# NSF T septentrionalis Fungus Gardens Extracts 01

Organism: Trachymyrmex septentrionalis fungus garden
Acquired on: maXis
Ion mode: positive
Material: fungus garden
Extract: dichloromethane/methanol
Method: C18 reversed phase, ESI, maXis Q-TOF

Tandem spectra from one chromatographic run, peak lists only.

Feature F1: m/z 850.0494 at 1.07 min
strong (above 10% of base peak)	785.010; 808.004; 809.041
weak (below 10%)	251.122; 297.097; 520.862; 524.905; 540.823; 585.265; 630.743; 661.902; 696.969; 701.966; 789.009

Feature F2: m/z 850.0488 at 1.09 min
strong (above 10% of base peak)	319.183; 588.802; 808.005; 809.013
weak (below 10%)	235.032; 523.712; 566.810; 609.935; 638.016; 658.695; 680.985; 700.707; 734.879; 809.984

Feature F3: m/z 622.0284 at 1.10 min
strong (above 10% of base peak)	540.009; 622.033
weak (below 10%)	254.082; 288.973; 354.968; 375.446; 402.872; 418.894; 449.035; 464.790; 493.835; 499.015; 505.141; 558.024

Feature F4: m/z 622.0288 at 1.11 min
strong (above 10% of base peak)	344.076; 355.976; 396.962; 398.829; 452.953; 477.986; 479.991; 487.131; 540.006; 612.976; 622.029
weak (below 10%)	351.951; 485.010; 601.998

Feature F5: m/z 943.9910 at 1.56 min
strong (above 10% of base peak)	554.480; 726.957; 784.965; 943.985
weak (below 10%)	277.970; 309.908; 337.085; 362.988; 418.062; 506.969; 608.862; 622.875; 674.868; 783.243

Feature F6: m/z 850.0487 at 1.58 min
strong (above 10% of base peak)	509.416; 536.917; 569.357; 570.808; 608.792; 668.677; 695.914; 720.702; 724.953; 730.847; 741.898; 807.999; 809.006; 811.090

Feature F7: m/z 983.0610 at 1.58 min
strong (above 10% of base peak)	226.085; 542.583; 714.477; 760.103; 898.664; 922.013; 923.011; 924.011
weak (below 10%)	267.126; 377.095; 528.861; 585.841; 653.009; 720.823

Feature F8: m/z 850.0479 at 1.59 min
strong (above 10% of base peak)	331.876; 536.927; 576.961; 580.993; 675.980; 808.003; 809.001
weak (below 10%)	490.684; 512.831; 514.672; 572.572; 622.817; 654.792; 810.020

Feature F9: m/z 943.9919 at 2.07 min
strong (above 10% of base peak)	336.987; 383.131; 384.795; 437.904; 504.930; 504.968; 574.125; 636.801; 665.864; 823.125; 943.994
weak (below 10%)	307.151; 767.936; 769.789

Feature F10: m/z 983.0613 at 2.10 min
strong (above 10% of base peak)	491.051; 580.942; 638.032; 647.853; 672.819; 740.589; 752.510; 922.011; 922.077; 923.039
weak (below 10%)	697.941; 760.854; 870.969; 979.976

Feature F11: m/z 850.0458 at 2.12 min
strong (above 10% of base peak)	344.964; 466.570; 513.934; 558.416; 668.289; 724.808; 808.002; 809.007; 809.989
weak (below 10%)	448.858; 484.891; 620.205; 753.013; 839.775

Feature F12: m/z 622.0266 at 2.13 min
strong (above 10% of base peak)	297.048; 540.008; 558.019; 622.026
weak (below 10%)	355.988; 415.978; 417.205; 434.956; 450.870; 467.059; 537.032; 541.000; 541.378; 602.898

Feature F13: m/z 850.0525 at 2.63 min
strong (above 10% of base peak)	301.068; 350.144; 483.370; 668.995; 711.209; 808.006; 810.016
weak (below 10%)	571.919; 575.043; 587.189; 625.000; 630.911; 686.773; 697.027

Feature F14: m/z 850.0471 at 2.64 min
strong (above 10% of base peak)	301.098; 347.085; 452.190; 511.992; 515.012; 528.164; 581.169; 594.045; 621.900; 694.012; 775.157; 808.006
weak (below 10%)	557.484; 620.066

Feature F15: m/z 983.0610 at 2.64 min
strong (above 10% of base peak)	419.490; 429.090; 584.629; 636.410; 685.518; 689.050; 742.576; 818.942; 872.102; 913.362; 922.010; 923.008; 924.040; 962.092

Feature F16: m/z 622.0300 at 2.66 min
strong (above 10% of base peak)	209.092; 269.943; 282.147; 293.177; 316.095; 325.167; 349.171; 384.973; 412.029; 442.996; 477.990; 540.010; 558.027; 622.029

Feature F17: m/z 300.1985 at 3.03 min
strong (above 10% of base peak)	173.084; 199.153; 202.107; 203.119; 216.124; 222.122; 246.072; 253.035; 254.035; 256.945; 259.225; 281.898; 283.179; 285.047

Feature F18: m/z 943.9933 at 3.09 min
strong (above 10% of base peak)	291.158; 470.459; 521.963; 528.111; 548.945; 550.096; 557.109; 641.105; 711.906; 722.208; 745.014; 809.126; 922.629; 943.986

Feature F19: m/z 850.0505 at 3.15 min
strong (above 10% of base peak)	341.058; 372.075; 428.474; 532.027; 562.082; 632.241; 701.167; 709.001; 808.004; 809.001; 828.351
weak (below 10%)	644.940; 701.208; 810.002

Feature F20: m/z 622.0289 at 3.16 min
strong (above 10% of base peak)	270.105; 319.114; 328.156; 335.007; 414.408; 455.977; 493.482; 622.028
weak (below 10%)	262.981; 307.998; 353.197; 404.983; 471.100; 620.352

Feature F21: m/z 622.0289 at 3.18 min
strong (above 10% of base peak)	264.127; 279.127; 290.079; 313.047; 316.947; 345.093; 346.239; 353.951; 358.976; 365.152; 383.193; 477.997; 539.998; 622.028

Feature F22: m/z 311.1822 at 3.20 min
strong (above 10% of base peak)	197.121; 217.140; 233.134; 235.137; 249.032; 251.086; 260.093; 264.118; 264.142; 270.087; 280.129; 291.001; 309.163; 311.181

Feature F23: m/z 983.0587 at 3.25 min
strong (above 10% of base peak)	325.190; 429.164; 576.746; 770.313; 794.545; 827.569; 828.106; 848.944; 862.465; 911.154; 917.419; 922.011; 922.981; 923.017

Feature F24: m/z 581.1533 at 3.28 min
strong (above 10% of base peak)	287.055; 288.059; 345.214; 353.189
weak (below 10%)	227.055; 295.093; 305.005; 307.854; 313.004; 337.025; 339.035; 341.213; 424.066; 518.161

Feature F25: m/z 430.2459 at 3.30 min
strong (above 10% of base peak)	184.115; 199.117; 201.171; 216.122; 239.029; 239.146; 242.138; 272.138; 287.129; 300.205; 323.057; 335.129; 348.984; 373.016

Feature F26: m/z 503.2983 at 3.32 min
strong (above 10% of base peak)	173.134; 189.093; 249.088; 287.029; 289.172; 341.022; 352.924; 368.253; 400.965; 405.087; 416.279; 469.320; 500.298; 503.298

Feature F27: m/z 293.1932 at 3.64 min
strong (above 10% of base peak)	197.010; 212.095; 215.110; 216.090; 219.170; 222.112; 227.140; 230.055; 230.107; 239.104; 248.070; 248.122; 249.182; 291.199

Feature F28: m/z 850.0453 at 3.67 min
strong (above 10% of base peak)	311.091; 339.227; 471.213; 515.970; 587.082; 707.716; 725.787; 768.472; 807.995
weak (below 10%)	541.547; 593.497; 691.198; 693.981; 694.090

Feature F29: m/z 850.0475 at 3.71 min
strong (above 10% of base peak)	201.176; 237.010; 356.147; 407.200; 441.243; 504.299; 517.984; 533.290; 655.978; 668.906; 716.193; 735.086; 808.007; 809.002

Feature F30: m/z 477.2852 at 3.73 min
strong (above 10% of base peak)	171.079; 209.131; 211.144; 218.128; 287.052; 300.052; 305.136; 310.193; 315.082; 330.947; 371.042; 381.241; 388.123; 396.157

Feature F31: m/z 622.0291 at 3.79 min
strong (above 10% of base peak)	219.050; 233.156; 295.062; 322.908; 335.133; 336.119; 336.203; 449.031; 449.302; 477.987; 563.310; 607.345; 622.027
weak (below 10%)	535.121

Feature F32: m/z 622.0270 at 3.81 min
strong (above 10% of base peak)	295.114; 430.324; 438.206; 445.112; 464.052; 476.001; 477.992; 540.003; 622.028
weak (below 10%)	318.964; 347.157; 360.124; 421.269; 516.228

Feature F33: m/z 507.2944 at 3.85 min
strong (above 10% of base peak)	192.097; 223.116; 225.132; 251.107; 253.122; 253.155; 255.144; 277.156; 281.147; 305.160; 313.143; 314.148; 341.172; 393.241

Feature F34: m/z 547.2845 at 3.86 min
strong (above 10% of base peak)	182.121; 254.075; 261.060; 269.193; 293.198; 369.168; 402.114; 432.228; 493.256; 511.276; 523.723; 529.279; 530.281; 547.286

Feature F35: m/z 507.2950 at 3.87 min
strong (above 10% of base peak)	223.148; 225.129; 251.102; 253.122; 265.119; 283.133; 305.152; 306.160; 311.129; 313.142; 327.157; 333.216; 341.177; 365.173

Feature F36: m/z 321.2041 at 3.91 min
strong (above 10% of base peak)	168.052; 195.976; 206.123; 232.174; 235.050; 238.050; 251.079; 254.131; 256.065; 259.165; 289.180; 301.161; 302.170; 321.203

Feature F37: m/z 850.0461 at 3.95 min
strong (above 10% of base peak)	210.118; 267.161; 297.183; 412.250; 419.301; 584.149; 585.025; 585.298; 633.606; 680.376; 692.719; 763.318; 789.677; 808.002

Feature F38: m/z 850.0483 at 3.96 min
strong (above 10% of base peak)	212.102; 441.243; 456.957; 688.305; 745.867; 807.997; 808.992
weak (below 10%)	384.221; 437.356; 453.344; 474.121; 590.693; 627.336; 718.123

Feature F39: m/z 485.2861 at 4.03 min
strong (above 10% of base peak)	195.117; 222.020; 231.064; 256.120; 284.066; 299.201; 316.932; 326.927; 340.091; 353.215; 383.325; 395.027; 416.072; 485.283

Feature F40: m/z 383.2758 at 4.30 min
strong (above 10% of base peak)	225.159; 250.154; 261.141; 274.067; 280.082; 333.164; 383.275
weak (below 10%)	208.095; 239.031; 259.098; 323.082; 325.217; 339.135; 348.086

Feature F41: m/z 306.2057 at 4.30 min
strong (above 10% of base peak)	200.067; 213.060; 220.068; 227.078; 232.149; 238.115; 243.135; 256.975; 261.124; 263.006; 263.120; 276.160; 290.113; 306.209

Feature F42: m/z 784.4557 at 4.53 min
strong (above 10% of base peak)	183.118; 199.148; 222.168; 229.158; 251.186; 375.265; 403.306; 405.318; 415.294; 421.304; 433.307; 440.322; 451.318; 469.324

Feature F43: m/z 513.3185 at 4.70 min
strong (above 10% of base peak)	455.280; 456.274; 511.308; 513.318
weak (below 10%)	203.142; 244.040; 294.126; 366.145; 369.206; 375.970; 385.026; 395.235; 451.295; 467.246

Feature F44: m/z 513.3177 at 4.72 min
strong (above 10% of base peak)	455.277; 511.305; 513.319
weak (below 10%)	187.103; 219.123; 222.155; 231.108; 269.101; 310.664; 319.101; 339.240; 372.900; 381.288; 485.316

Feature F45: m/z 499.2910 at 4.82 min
strong (above 10% of base peak)	189.173; 200.154; 221.079; 229.158; 286.194; 302.093; 321.254; 345.224; 349.208; 367.210; 377.283; 464.285; 465.281; 499.291

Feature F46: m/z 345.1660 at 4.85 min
strong (above 10% of base peak)	177.056; 178.032; 181.102; 201.084; 203.062; 209.131; 217.087; 239.141; 243.101; 269.199; 298.130; 308.827; 316.118; 329.157

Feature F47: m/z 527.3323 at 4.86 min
strong (above 10% of base peak)	178.012; 295.218; 333.215; 366.216; 399.303; 458.247; 465.299; 475.119; 509.310; 510.290; 525.315; 527.331
weak (below 10%)	230.159; 337.271

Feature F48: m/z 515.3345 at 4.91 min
strong (above 10% of base peak)	513.320; 515.336
weak (below 10%)	181.097; 203.069; 215.147; 291.151; 369.218; 383.210; 388.114; 391.989; 431.201; 437.302; 443.238; 481.293

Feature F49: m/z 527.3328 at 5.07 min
strong (above 10% of base peak)	525.322; 527.332
weak (below 10%)	178.099; 179.081; 196.093; 228.190; 299.110; 397.136; 435.315; 445.302; 469.303; 494.300; 498.253; 525.280

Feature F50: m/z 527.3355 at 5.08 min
strong (above 10% of base peak)	203.181; 227.124; 235.146; 247.007; 286.188; 289.119; 335.234; 383.303; 467.317; 495.269; 511.325; 525.308; 525.335; 527.337

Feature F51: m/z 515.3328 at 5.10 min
strong (above 10% of base peak)	513.319; 515.330
weak (below 10%)	189.126; 192.117; 199.152; 247.168; 251.180; 279.177; 299.164; 337.168; 351.126; 366.157; 375.268; 494.328

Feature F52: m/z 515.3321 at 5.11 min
strong (above 10% of base peak)	513.315; 515.333
weak (below 10%)	193.160; 199.116; 207.151; 213.125; 236.173; 251.142; 272.135; 364.094; 391.301; 425.064; 471.357; 484.180

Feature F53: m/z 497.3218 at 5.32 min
strong (above 10% of base peak)	173.089; 187.145; 205.119; 231.964; 241.146; 249.119; 255.097; 295.213; 309.266; 360.049; 393.197; 494.317; 495.303; 497.323

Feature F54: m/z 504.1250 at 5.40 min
strong (above 10% of base peak)	185.098; 187.148; 191.184; 203.144; 217.192; 231.175; 321.225; 363.206; 375.225; 393.097; 394.095; 439.319; 485.322; 502.319

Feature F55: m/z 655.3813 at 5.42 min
strong (above 10% of base peak)	201.166; 279.181; 419.711; 452.047; 453.213; 463.063; 493.328; 494.352; 571.251; 583.313; 600.330; 619.356; 653.380; 655.376

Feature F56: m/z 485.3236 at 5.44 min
strong (above 10% of base peak)	199.147; 201.161; 205.155; 215.139; 231.173; 287.199; 370.246; 405.313; 423.321; 441.340; 442.343; 467.312; 469.333; 485.320

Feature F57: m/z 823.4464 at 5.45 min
strong (above 10% of base peak)	174.138; 227.146; 229.154; 245.157; 247.157; 263.163; 281.186; 403.294; 415.297; 433.303; 451.314; 469.332; 615.362; 627.361

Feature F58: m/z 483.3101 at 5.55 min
strong (above 10% of base peak)	187.144; 203.080; 205.192; 207.139; 213.162; 215.142; 215.182; 243.139; 295.240; 320.135; 357.282; 387.323; 465.297; 483.306

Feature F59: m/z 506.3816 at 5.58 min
strong (above 10% of base peak)	187.148; 189.164; 201.165; 211.144; 213.165; 215.179; 219.174; 220.178; 261.189; 273.222; 389.319; 407.332; 425.338; 435.325

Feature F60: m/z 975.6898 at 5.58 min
strong (above 10% of base peak)	187.147; 191.178; 205.158; 219.173; 247.169; 261.186; 407.329; 408.335; 423.323; 435.323; 441.341; 453.334; 454.343; 469.336
